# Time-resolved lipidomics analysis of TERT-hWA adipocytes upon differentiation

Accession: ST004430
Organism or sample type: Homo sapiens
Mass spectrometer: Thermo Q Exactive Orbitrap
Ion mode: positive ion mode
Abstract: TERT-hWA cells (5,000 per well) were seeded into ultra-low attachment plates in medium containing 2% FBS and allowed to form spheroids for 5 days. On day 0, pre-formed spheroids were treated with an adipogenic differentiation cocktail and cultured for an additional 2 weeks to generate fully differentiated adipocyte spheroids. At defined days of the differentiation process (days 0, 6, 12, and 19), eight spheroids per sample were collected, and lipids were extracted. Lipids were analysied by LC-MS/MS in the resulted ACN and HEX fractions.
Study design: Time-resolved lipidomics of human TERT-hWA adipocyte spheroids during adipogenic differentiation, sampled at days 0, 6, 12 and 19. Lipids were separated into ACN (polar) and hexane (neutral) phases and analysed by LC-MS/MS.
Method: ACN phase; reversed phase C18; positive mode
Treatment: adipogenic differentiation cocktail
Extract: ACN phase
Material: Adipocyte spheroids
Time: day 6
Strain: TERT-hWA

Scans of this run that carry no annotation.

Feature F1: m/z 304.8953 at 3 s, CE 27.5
65.8884,198;
90.9773,999;
97.0068,59

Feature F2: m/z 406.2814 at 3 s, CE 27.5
129.0187,313;
161.8092,280;
164.9208,999;
172.2221,238;
185.0811,509;
202.2581,251;
210.1839,262;
222.8796,373;
270.9056,308;
277.3083,316

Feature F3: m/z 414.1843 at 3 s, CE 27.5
80.9486,647;
82.9454,369;
90.9773,607;
97.0074,855;
118.9501,323;
164.9210,929;
220.9352,357;
287.7289,373;
327.0789,999;
369.1246,572

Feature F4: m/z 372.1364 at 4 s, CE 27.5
65.8839,999;
90.9772,376;
97.0068,303;
98.9848,201;
162.9349,62;
171.9010,74;
174.9926,148;
191.0332,71;
327.0788,147;
352.3705,90

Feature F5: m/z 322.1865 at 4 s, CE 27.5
90.9774,209;
97.0080,999;
107.0708,198;
140.9330,189;
180.8953,354;
187.0970,610;
199.1698,220;
234.2119,228;
251.2302,204;
269.1586,214

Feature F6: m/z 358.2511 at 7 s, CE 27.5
66.0420,125;
66.0438,999;
90.9773,241;
91.0549,969;
97.0070,337;
149.0241,416;
164.9209,974;
215.0840,281;
222.8798,609;
232.9088,161

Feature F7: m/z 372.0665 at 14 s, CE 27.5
52.9695,287;
90.9772,923;
97.0062,999;
98.9847,585;
152.1310,327;
164.9209,404;
174.9924,807;
267.9594,307;
318.9364,303;
327.0783,968

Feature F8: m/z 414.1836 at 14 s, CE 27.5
80.9485,622;
90.9771,638;
97.0066,473;
142.0020,244;
164.9209,582;
220.9350,537;
243.1640,237;
288.9229,258;
307.3078,262;
327.0787,999

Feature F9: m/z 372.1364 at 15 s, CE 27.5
59.0029,175;
73.0980,186;
83.0865,206;
83.9527,183;
90.9773,999;
97.0067,636;
98.9847,773;
164.9211,241;
174.9925,471;
327.0791,550

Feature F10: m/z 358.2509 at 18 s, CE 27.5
90.9774,173;
91.0549,755;
97.0055,120;
97.0082,150;
149.0238,344;
164.9208,999;
215.0835,303;
222.8792,656;
232.9084,272;
275.1418,114

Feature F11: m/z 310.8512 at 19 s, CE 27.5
62.9683,29;
90.9774,33;
95.9820,23;
96.8895,26;
97.0059,62;
97.0090,53;
106.9512,57;
110.8557,27;
164.9209,999;
200.1158,25

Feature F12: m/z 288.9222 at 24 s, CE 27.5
57.0708,21;
66.0056,76;
66.0076,60;
90.9773,999;
97.0060,37;
154.0864,24;
220.9348,160

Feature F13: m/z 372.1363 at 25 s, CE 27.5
90.9772,999;
97.0064,440;
97.0091,219;
98.9847,507;
128.1093,184;
174.9925,262;
187.7726,199;
252.7385,186;
253.9044,197;
327.0786,566

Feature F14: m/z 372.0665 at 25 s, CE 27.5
67.9934,206;
76.9987,217;
90.9773,999;
97.0071,454;
98.9848,772;
174.9921,276;
236.9037,217;
251.0007,295;
327.0788,464;
327.7507,268

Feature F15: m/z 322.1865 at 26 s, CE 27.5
52.9259,181;
90.9774,434;
97.0079,999;
99.9843,188;
143.0709,234;
180.8945,266;
181.8349,175;
187.0967,327

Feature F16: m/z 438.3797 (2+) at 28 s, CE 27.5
65.8560,429;
65.8579,627;
89.0604,807;
90.9773,144;
97.0062,262;
133.0863,963;
164.9211,458;
177.1126,176;
232.9082,153;
239.1493,999

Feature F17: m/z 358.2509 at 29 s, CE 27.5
66.0711,275;
66.0731,287;
91.0550,468;
97.0093,106;
149.0235,296;
164.9209,999;
215.0835,220;
222.8795,513;
232.9083,158;
275.1421,92

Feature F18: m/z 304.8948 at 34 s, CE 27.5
90.9773,999;
97.0066,46

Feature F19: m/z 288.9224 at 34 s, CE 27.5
90.9773,999;
97.0073,39;
220.9348,173

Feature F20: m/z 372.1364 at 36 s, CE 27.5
65.9983,999;
70.9110,80;
72.0461,89;
90.9773,541;
97.0052,175;
97.0084,260;
98.9848,128;
164.9210,153;
174.9926,146;
327.0783,219

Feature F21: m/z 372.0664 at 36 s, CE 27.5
60.0816,274;
90.9773,995;
97.0063,999;
98.9846,563;
106.0262,294;
113.0151,265;
164.9208,331;
174.9924,600;
327.0781,948;
370.4406,309

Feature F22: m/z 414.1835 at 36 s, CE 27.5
90.9773,999;
97.0067,997;
158.9642,489;
164.9209,651;
203.1070,328;
220.9354,618;
327.0779,859;
330.2182,432;
356.0147,372;
369.1247,385

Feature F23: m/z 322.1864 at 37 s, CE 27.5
90.9771,350;
97.0069,955;
107.9674,677;
151.0971,348;
157.0498,769;
164.9207,420;
165.8067,301;
180.8945,329;
187.0968,999;
196.8922,329

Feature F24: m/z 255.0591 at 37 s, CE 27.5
69.0707,105;
81.0706,138;
97.0068,216;
98.9848,144;
109.1018,149;
128.9537,148;
135.1173,183;
149.1328,116;
195.1383,184;
255.0594,999

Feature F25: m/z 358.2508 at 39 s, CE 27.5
65.9305,808;
90.9774,114;
91.0549,667;
97.0072,247;
149.0240,387;
164.9208,999;
215.0837,192;
222.8794,564;
232.9082,243;
275.1411,98

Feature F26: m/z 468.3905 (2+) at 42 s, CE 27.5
66.2469,947;
80.9486,501;
89.0604,999;
133.0863,958;
164.9210,321;
177.1127,270;
216.9236,322;
222.8791,264;
224.8763,395;
283.1760,619

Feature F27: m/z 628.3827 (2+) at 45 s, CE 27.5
198.8625,496;
200.8597,257;
206.8944,305;
208.8913,468;
254.8242,202;
256.8212,999;
258.8183,980;
264.8530,197;
266.8500,385;
268.8469,209

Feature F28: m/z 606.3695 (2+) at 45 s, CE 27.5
138.9066,132;
196.8654,311;
198.8625,314;
216.9230,320;
218.9200,154;
226.9518,146;
254.8241,618;
256.8211,999;
258.8181,234;
372.7385,111

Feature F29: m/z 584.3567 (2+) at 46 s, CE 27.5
80.9485,381;
90.9772,127;
196.8654,208;
206.8943,595;
216.9231,999;
226.9518,77;
254.8242,345;
264.8530,507;
274.8817,81;
322.8117,87

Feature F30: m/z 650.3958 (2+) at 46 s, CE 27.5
96.9224,577;
133.0863,999;
208.8914,546;
210.8883,358;
216.9234,511;
218.9200,862;
258.8181,325;
260.8154,409;
268.8469,439;
272.7958,383

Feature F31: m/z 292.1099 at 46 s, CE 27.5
66.0995,7;
262.0635,35;
277.0870,30;
292.1104,999

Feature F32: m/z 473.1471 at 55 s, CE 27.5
89.0605,8;
90.9775,10;
97.0071,22;
205.0241,11;
266.9798,18;
409.1760,321;
417.0840,63;
420.9824,8;
450.2025,12;
473.1477,999

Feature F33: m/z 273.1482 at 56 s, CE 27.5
65.9456,695;
65.9475,609;
74.0972,999;
97.0070,471;
161.1005,381;
181.0888,296;
229.1221,645

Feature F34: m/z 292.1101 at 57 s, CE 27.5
260.0841,6;
262.0633,33;
277.0870,28;
292.1104,999

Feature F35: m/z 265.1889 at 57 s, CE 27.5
73.0656,5;
80.9486,23;
181.0652,24;
191.1049,7;
265.1892,999

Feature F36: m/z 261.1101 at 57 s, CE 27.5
82.9457,12;
83.0863,5;
97.0074,9;
139.0733,8;
176.9501,23;
217.1053,7;
234.0077,10;
243.1020,16;
261.1104,999

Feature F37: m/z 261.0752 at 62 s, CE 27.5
71.0864,357;
80.9486,518;
82.9456,999;
97.0064,580;
172.0604,286;
173.0966,787;
174.9532,621;
176.9503,366;
243.1017,874;
261.0751,659

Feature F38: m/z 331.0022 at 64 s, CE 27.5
96.9224,21;
98.9848,999;
100.9890,34;
116.9951,30;
159.0421,226;
174.9926,53;
176.9896,137;
237.0476,21

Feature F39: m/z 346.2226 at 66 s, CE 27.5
82.9456,361;
97.0063,999;
98.9848,844;
109.1472,258;
124.8801,222;
172.9557,328;
174.9530,492;
182.9962,262;
219.9093,246;
286.1263,317

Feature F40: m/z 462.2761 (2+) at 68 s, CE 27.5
66.2343,269;
66.2363,93;
97.0063,107;
119.0860,999;
120.0893,726;
121.0927,156;
135.0806,216;
136.0842,135;
208.8914,81;
359.0293,85

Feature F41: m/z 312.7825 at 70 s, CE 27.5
80.9486,889;
82.9456,40;
91.0549,999;
97.0062,36;
138.9068,91;
149.0236,288;
159.0209,73;
196.8660,73;
209.0812,41;
215.0835,55

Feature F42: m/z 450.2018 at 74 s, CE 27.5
409.1758,999;
450.2025,27

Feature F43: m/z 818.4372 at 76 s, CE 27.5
97.0057,66;
97.0092,52;
228.8110,24;
331.1310,875;
387.1938,999;
432.2506,30;
447.2500,27

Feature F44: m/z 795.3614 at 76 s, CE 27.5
409.1759,999;
450.2020,24

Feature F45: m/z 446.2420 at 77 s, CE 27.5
59.0613,93;
60.0565,999;
60.0817,676;
85.0765,25;
97.0063,47;
97.0092,33;
164.9209,26;
275.0681,29;
331.1312,445;
387.1938,187

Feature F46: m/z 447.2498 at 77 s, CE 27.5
60.0565,457;
60.0816,380;
61.0769,999;
97.0070,308;
164.9207,52;
228.7911,67;
331.1313,205;
332.1339,133;
387.1934,73;
388.1953,60

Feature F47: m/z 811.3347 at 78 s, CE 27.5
97.0079,102;
102.0533,35;
255.2312,33;
258.8462,39;
303.6772,34;
338.7945,35;
381.0530,34;
425.1501,999;
623.6601,34;
659.3140,37

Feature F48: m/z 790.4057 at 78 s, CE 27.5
59.0499,174;
97.0057,164;
101.0327,84;
117.0917,85;
136.0177,91;
265.8925,85;
331.1310,999;
387.1937,720;
444.5445,91;
757.8723,102

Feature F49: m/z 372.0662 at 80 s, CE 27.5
80.9486,462;
90.9772,307;
97.0087,401;
98.9848,362;
119.8523,210;
138.9068,235;
143.9868,229;
154.0930,201;
275.8983,205;
327.0781,999

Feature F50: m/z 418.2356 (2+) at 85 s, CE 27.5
66.0677,648;
90.9772,78;
96.9223,95;
97.0072,233;
164.9209,298;
178.5121,69;
222.8795,174;
224.8764,158;
331.1308,999;
387.1940,720

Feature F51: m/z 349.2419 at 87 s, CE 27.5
65.8961,619;
80.9486,120;
82.9456,154;
90.9773,62;
97.0061,154;
97.0092,95;
147.8643,52;
164.9209,999;
222.8798,308;
253.2173,51

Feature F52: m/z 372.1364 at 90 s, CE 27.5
80.9485,448;
90.9772,623;
97.0067,999;
98.9847,884;
174.9926,590;
207.1060,429;
291.3092,465;
327.0797,692;
335.0670,425;
358.3651,456

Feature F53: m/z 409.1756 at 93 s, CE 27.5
65.9062,63;
65.9082,32;
80.9485,18;
90.9773,21;
97.0082,25;
164.9209,49;
222.8796,30;
224.8763,18;
252.0504,13;
409.1759,999

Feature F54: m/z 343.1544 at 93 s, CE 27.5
80.9486,310;
90.9773,90;
97.0081,33;
105.0340,388;
163.0756,999;
164.9208,149;
240.2326,134;
244.0926,22;
306.8527,29

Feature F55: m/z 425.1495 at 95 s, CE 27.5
80.9486,151;
90.9772,895;
97.0080,275;
164.9208,420;
220.9349,765;
222.8791,150;
288.9217,198;
306.8517,484;
357.1474,999;
425.1483,410

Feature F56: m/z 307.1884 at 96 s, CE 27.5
59.0499,33;
97.0057,34;
164.9209,999;
180.8946,82;
220.1788,28;
307.1883,236

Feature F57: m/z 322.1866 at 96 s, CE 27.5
74.0971,402;
80.9486,357;
84.0248,317;
97.0069,999;
145.1221,312;
180.8948,329;
187.0970,663;
199.1703,354;
247.2294,351

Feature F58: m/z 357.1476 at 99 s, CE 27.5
66.0780,283;
80.9486,34;
90.9774,196;
97.0068,91;
164.9207,57;
175.0158,46;
180.8952,45;
220.9351,211;
315.0576,32;
357.1476,999

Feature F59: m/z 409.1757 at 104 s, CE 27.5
65.9066,208;
65.9085,91;
80.9485,44;
90.9773,46;
97.0069,95;
164.9209,138;
222.8797,57;
251.0474,39;
252.0505,40;
409.1757,999

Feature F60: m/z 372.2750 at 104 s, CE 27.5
60.0817,111;
90.9773,999;
97.0076,297;
98.9848,205;
107.0709,376;
164.9207,115;
174.9926,207;
236.9080,121;
326.2164,189;
327.0791,316

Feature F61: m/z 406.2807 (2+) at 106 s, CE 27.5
66.4070,999;
66.4086,350;
82.9457,189;
97.0081,260;
164.9206,595;
185.0811,420;
222.8797,528;
280.8387,165;
384.9527,160;
749.9965,155

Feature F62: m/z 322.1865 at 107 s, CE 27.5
53.0278,174;
64.9419,184;
80.9486,419;
97.0077,999;
151.0961,259;
178.0807,163;
180.8943,182;
187.0968,451;
208.1338,251;
251.9534,200

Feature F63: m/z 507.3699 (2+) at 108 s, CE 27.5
71.0862,101;
87.0447,183;
89.0603,999;
97.0081,221;
133.0862,906;
149.1178,140;
177.1124,497;
199.1261,97;
221.1387,191;
306.8528,159

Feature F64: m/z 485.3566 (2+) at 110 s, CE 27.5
71.0863,167;
87.0447,103;
89.0604,913;
97.0074,138;
124.0810,82;
133.0863,999;
149.1176,80;
155.0994,139;
177.1126,338;
221.1385,181

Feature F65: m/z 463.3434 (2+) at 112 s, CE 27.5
71.0864,183;
85.1019,189;
87.0449,112;
89.0604,959;
97.0059,133;
133.0862,999;
149.1176,120;
177.1125,448;
199.1257,119;
221.1392,125

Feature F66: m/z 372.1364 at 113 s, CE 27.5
65.9989,619;
66.0009,253;
90.9773,210;
97.0062,181;
98.9847,210;
174.9925,94;
243.8044,89;
268.2643,274;
269.2673,999;
327.0779,187

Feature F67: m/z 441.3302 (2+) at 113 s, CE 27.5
65.8406,364;
71.0864,299;
85.1019,212;
89.0604,963;
90.9773,302;
133.0863,999;
158.9647,167;
177.1126,414;
199.1255,124;
221.1389,133

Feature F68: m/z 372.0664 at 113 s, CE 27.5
89.0603,53;
90.9774,117;
97.0082,138;
98.9848,107;
174.9925,105;
224.7931,54;
251.0011,80;
268.2637,202;
269.2676,999;
327.0786,113

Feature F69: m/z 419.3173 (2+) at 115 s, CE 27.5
66.2715,505;
71.0864,363;
85.1019,189;
87.0447,124;
89.0604,928;
133.0862,999;
149.1176,148;
164.9204,122;
177.1125,400;
221.1386,143

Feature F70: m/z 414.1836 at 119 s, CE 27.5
80.9485,875;
82.9456,506;
90.9772,950;
97.0065,683;
97.0094,286;
164.9210,578;
181.8383,273;
220.9352,811;
294.0340,317;
327.0781,999

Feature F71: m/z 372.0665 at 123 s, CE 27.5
65.9974,984;
65.9994,828;
90.9773,445;
97.0078,679;
98.9847,469;
174.9927,337;
268.2637,225;
269.2673,999;
310.2611,205;
327.0779,440

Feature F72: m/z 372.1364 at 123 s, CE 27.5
79.9467,137;
90.9773,637;
97.0063,328;
98.9848,449;
144.0577,154;
174.9926,277;
201.7794,153;
268.2644,228;
269.2674,999;
327.0786,427

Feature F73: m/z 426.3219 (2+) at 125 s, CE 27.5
65.6643,999;
65.6663,430;
90.9773,161;
97.0078,438;
164.9209,922;
222.8795,790;
232.9086,677;
290.8670,440;
306.8522,864;
368.8216,144

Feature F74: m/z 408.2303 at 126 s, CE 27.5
89.0605,341;
90.9773,195;
97.0064,184;
133.0862,325;
164.9211,278;
195.1232,469;
222.8797,149;
224.8762,80;
251.0471,999;
311.1052,128

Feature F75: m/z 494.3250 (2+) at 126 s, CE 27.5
86.0971,23;
97.0085,33;
164.9210,74;
184.0737,999;
222.8793,86;
232.9079,112;
290.8672,131;
300.8961,63;
358.8550,22;
368.8228,24

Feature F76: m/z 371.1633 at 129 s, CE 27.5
66.0505,228;
66.0524,62;
90.9773,39;
97.0068,96;
164.9208,128;
166.9164,42;
268.2641,280;
285.0096,46;
329.0840,43;
371.1633,999

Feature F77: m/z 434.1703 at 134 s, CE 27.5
66.0047,999;
80.9483,93;
82.9767,87;
97.0078,299;
164.9209,303;
180.8955,86;
220.9350,97;
222.8799,140;
299.0627,119;
306.8528,303

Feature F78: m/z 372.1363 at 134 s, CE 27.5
65.9977,470;
65.9996,999;
90.9773,362;
91.0578,178;
97.0055,230;
97.0087,197;
98.9848,367;
127.8642,134;
174.9920,224;
327.0779,370

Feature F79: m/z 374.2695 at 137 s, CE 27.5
90.9773,180;
97.0060,190;
97.0085,159;
98.9848,426;
164.9210,971;
181.8025,135;
187.1124,262;
255.2329,161;
306.8525,999;
329.2125,199

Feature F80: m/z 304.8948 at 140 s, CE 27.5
57.0707,26;
71.0863,52;
85.1019,48;
89.0603,32;
90.9773,999;
97.0054,27;
97.0083,69;
160.1277,24;
164.9210,37;
234.1260,24

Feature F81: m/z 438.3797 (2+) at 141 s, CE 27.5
65.9360,165;
65.9379,427;
89.0604,610;
97.0073,203;
103.0396,124;
133.0862,999;
164.9210,222;
177.1128,143;
207.1231,131;
239.1494,912

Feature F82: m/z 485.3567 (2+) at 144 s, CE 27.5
71.0863,189;
85.1018,151;
87.0448,82;
89.0604,999;
90.9773,73;
97.0068,136;
133.0863,731;
149.1175,83;
177.1124,367;
221.1387,98

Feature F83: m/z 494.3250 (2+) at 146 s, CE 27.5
97.0059,45;
104.1076,766;
164.9210,69;
184.0737,999;
222.8795,71;
232.9082,127;
290.8667,139;
300.8960,48;
476.3144,102;
494.3251,234

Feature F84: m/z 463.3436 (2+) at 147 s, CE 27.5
66.4116,319;
71.0864,133;
85.1019,151;
89.0604,805;
97.0084,112;
133.0862,999;
149.1177,119;
164.9212,120;
177.1124,380;
221.1391,144

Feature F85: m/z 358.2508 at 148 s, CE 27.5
90.9775,69;
91.0549,776;
97.0071,156;
105.9524,58;
149.0237,282;
164.9208,999;
214.1192,53;
215.0840,253;
222.8794,531;
232.9084,173

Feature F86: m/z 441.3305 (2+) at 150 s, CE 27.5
65.8831,365;
71.0863,312;
85.1019,257;
89.0604,999;
90.9774,294;
121.0653,191;
133.0862,914;
158.9646,223;
165.0914,245;
177.1125,290

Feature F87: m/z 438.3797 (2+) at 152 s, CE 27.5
66.0370,414;
80.9485,89;
89.0603,687;
90.9773,91;
97.0063,119;
133.0862,796;
151.0969,99;
164.9209,202;
177.1125,177;
239.1493,999

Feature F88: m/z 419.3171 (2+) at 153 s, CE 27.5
65.9378,623;
65.9398,129;
71.0863,254;
85.1019,183;
89.0604,863;
97.0081,220;
133.0862,999;
164.9210,166;
177.1124,371;
401.1749,168

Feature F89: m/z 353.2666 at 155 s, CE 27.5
66.0053,93;
66.0072,224;
80.9486,694;
90.9773,703;
97.0084,80;
158.9646,339;
164.9211,85;
216.9234,73;
236.1810,38;
353.2670,999

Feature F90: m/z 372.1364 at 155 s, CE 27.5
66.0070,999;
78.9272,92;
90.9774,331;
97.0054,83;
97.0081,289;
98.9848,241;
174.9925,176;
292.9998,85;
307.7325,85;
327.0783,368

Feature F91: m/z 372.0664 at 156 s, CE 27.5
90.9773,668;
97.0087,424;
98.9847,999;
107.9673,317;
174.9925,635;
247.3118,244;
285.3542,219;
327.0782,479;
351.1981,242;
367.7151,248

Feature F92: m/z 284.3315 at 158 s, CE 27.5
73.0292,6;
80.9486,63;
89.0603,10;
90.9773,30;
97.0056,8;
97.0085,11;
133.0864,8;
147.9986,19;
164.9209,158;
284.3317,999

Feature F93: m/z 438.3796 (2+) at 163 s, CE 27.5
65.9384,430;
89.0604,706;
90.9774,116;
97.0062,127;
133.0863,934;
151.0970,92;
164.9208,221;
177.1123,177;
195.1233,103;
239.1494,999

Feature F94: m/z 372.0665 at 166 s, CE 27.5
66.0059,999;
90.9773,297;
97.0067,314;
98.9848,360;
174.9930,225;
206.1099,85;
251.0011,125;
283.2834,88;
327.0782,217;
338.4160,86

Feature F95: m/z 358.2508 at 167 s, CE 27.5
91.0549,726;
97.0077,203;
149.0235,457;
159.0210,69;
164.9208,999;
215.0838,223;
222.8794,703;
232.9083,201;
275.1418,71;
314.8857,75

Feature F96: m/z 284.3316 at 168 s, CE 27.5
80.9486,65;
89.0605,6;
90.9773,15;
97.0078,21;
128.8311,6;
147.9984,9;
164.9209,160;
284.3317,999

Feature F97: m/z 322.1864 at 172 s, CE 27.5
89.0604,999;
97.0061,557;
97.0092,561;
129.0551,490;
131.9271,323;
151.0967,383;
157.0501,508;
187.0970,977;
217.1075,345;
263.1075,522

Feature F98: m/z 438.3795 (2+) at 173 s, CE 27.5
65.9398,351;
71.0863,92;
89.0603,661;
103.0396,130;
103.0759,109;
133.0863,999;
149.1175,101;
164.9207,155;
177.1124,165;
239.1492,815

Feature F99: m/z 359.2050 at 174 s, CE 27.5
80.9485,49;
91.0548,57;
96.9223,35;
97.0070,189;
162.1394,38;
164.9208,999;
222.8794,573;
232.9078,162;
251.9231,32;
290.8659,44

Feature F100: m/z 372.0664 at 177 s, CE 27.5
66.0054,162;
66.0070,999;
90.9773,112;
97.0057,127;
97.0088,190;
98.9847,220;
174.9926,353;
247.9875,89;
283.2635,235;
327.0779,174

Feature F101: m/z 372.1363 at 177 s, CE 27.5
66.0539,999;
90.9773,498;
97.0060,226;
97.0091,188;
98.9848,288;
107.9676,108;
174.9925,171;
250.9997,162;
283.2639,460;
327.0786,302

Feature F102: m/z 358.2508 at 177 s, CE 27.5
65.8988,174;
65.9008,405;
91.0549,583;
97.0054,81;
97.0088,120;
149.0236,362;
164.9209,999;
215.0839,168;
222.8795,575;
232.9085,143

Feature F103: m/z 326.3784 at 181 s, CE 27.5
59.0499,18;
66.0054,68;
66.0073,39;
80.9486,20;
97.0061,17;
98.9847,330;
159.0420,67;
174.9924,69;
309.2977,23;
326.3786,999

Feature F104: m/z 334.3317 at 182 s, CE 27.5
57.0707,749;
73.0292,597;
80.9485,739;
82.9456,580;
85.1019,448;
89.0603,339;
97.0070,999;
98.0471,300;
164.9207,711;
215.1282,509

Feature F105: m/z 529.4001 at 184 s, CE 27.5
86.0971,34;
184.0737,999

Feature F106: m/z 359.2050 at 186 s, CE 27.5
80.9485,79;
92.0582,72;
97.0067,120;
149.0240,52;
164.9208,999;
215.0843,60;
215.7685,39;
222.8794,681;
232.9086,179;
312.9099,40

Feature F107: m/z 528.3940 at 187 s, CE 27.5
66.0337,41;
66.0357,44;
86.0971,31;
184.0737,999

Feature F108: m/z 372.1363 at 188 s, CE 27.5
66.0547,371;
66.0566,96;
90.9773,180;
97.0061,127;
98.9848,71;
107.9673,68;
174.9924,151;
283.2637,999;
299.1646,56;
327.0793,110

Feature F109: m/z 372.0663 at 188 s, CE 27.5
62.0609,60;
66.0017,610;
90.9774,167;
91.0582,67;
97.0071,206;
98.9848,120;
174.9925,142;
251.0009,62;
283.2637,999;
327.0787,154

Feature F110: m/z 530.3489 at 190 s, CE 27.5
86.0971,37;
133.1015,80;
184.0737,999;
185.0771,228

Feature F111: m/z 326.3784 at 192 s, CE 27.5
59.0500,20;
97.0058,15;
97.0085,26;
98.9848,500;
117.0915,20;
159.0420,100;
164.9211,30;
174.9925,101;
289.0477,14;
326.3786,999

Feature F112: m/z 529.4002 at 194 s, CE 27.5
86.0971,39;
104.1075,69;
184.0737,999

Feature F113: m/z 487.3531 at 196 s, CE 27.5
90.9772,25;
97.0077,56;
97.1017,25;
105.0472,21;
135.1173,39;
147.9981,23;
149.1333,22;
164.9211,22;
272.2970,27;
346.3338,999

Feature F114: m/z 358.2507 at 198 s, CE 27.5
91.0549,696;
97.0056,132;
97.0086,128;
149.0238,380;
164.9208,999;
209.0820,79;
215.0839,279;
222.8796,552;
232.9083,194;
275.1416,148

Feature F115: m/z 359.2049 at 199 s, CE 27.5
65.9742,462;
90.9774,54;
91.0548,51;
96.9223,51;
97.0079,141;
154.8336,40;
164.9209,999;
222.8795,586;
232.9083,219;
338.6913,39

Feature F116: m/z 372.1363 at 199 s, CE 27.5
90.9774,999;
91.0580,708;
97.0086,456;
98.9848,699;
174.9927,746;
178.0454,253;
236.9068,262;
251.0009,426;
283.2643,366;
327.0788,395

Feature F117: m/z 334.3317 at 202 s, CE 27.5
57.0708,706;
71.0862,443;
73.0292,414;
80.9485,470;
82.9456,506;
89.0603,929;
97.0083,999;
172.8093,360;
195.9768,351;
215.1271,383

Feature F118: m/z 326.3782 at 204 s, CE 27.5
57.0707,15;
59.0500,21;
66.0315,149;
97.0075,51;
98.9848,507;
159.0420,135;
164.9212,23;
174.9924,128;
235.0494,18;
326.3787,999
